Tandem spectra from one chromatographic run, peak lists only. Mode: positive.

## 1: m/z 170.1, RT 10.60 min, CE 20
81.0 / 5
83.1 / 19
95.1 / 4
96.1 / 25
97.1 / 7
109.1 / 13
124.1 / 100
125.1 / 4
125.1 / 8
170.1 / 11

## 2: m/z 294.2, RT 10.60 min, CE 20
84.0 / 22
85.0 / 7
86.1 / 25
87.0 / 10
88.0 / 14
102.1 / 20
112.0 / 5
127.0 / 7
128.1 / 5
130.1 / 30
132.1 / 17
144.1 / 9
148.1 / 83
149.1 / 7
161.1 / 10
212.1 / 11
230.1 / 43
248.2 / 8
258.1 / 32
276.2 / 100
277.2 / 15
294.2 / 8

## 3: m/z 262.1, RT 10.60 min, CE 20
216.1 / 61
262.1 / 100

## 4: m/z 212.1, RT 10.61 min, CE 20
72.1 / 13
88.0 / 11
90.1 / 19
106.1 / 100
107.1 / 7
123.0 / 19
168.1 / 8
212.1 / 83

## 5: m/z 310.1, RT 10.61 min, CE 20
84.0 / 25
85.0 / 11
97.0 / 45
102.1 / 10
114.1 / 14
126.1 / 10
127.0 / 12
130.1 / 63
142.1 / 12
147.1 / 11
148.1 / 22
208.1 / 19
225.1 / 16
226.1 / 14
246.1 / 11
273.1 / 36
274.1 / 26
291.1 / 23
292.1 / 100
293.1 / 13
294.1 / 13
310.1 / 10

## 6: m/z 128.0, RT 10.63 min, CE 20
70.1 / 4
84.0 / 100
85.0 / 4

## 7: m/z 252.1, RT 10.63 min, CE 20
84.0 / 55
90.1 / 26
97.0 / 19
102.1 / 55
130.1 / 44
148.1 / 100
188.1 / 21
216.1 / 38
234.1 / 75

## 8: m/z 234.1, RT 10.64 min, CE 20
128.0 / 100

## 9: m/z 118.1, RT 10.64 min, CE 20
70.1 / 39
72.1 / 40
118.1 / 100

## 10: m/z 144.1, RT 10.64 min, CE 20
84.0 / 100
101.1 / 4
102.1 / 5
130.1 / 34

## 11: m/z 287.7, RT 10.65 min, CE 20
70.1 / 7
72.1 / 18
84.0 / 47
85.0 / 10
87.1 / 9
102.1 / 18
106.1 / 100
115.1 / 7
126.0 / 36
141.1 / 13
166.1 / 9
168.0 / 10
169.1 / 22
175.1 / 15
194.6 / 10
223.1 / 11
274.2 / 9

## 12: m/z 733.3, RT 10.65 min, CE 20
733.3 / 85
733.8 / 100

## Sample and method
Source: Homo sapiens
Acquired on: Bruker Impact II QqTOF
Material: serum
Clinical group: decompensated NAFLD-related cirrhosis
Method: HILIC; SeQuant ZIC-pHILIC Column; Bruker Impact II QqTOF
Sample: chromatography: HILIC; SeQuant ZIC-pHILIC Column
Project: Cirrhosis-related metabolomics study
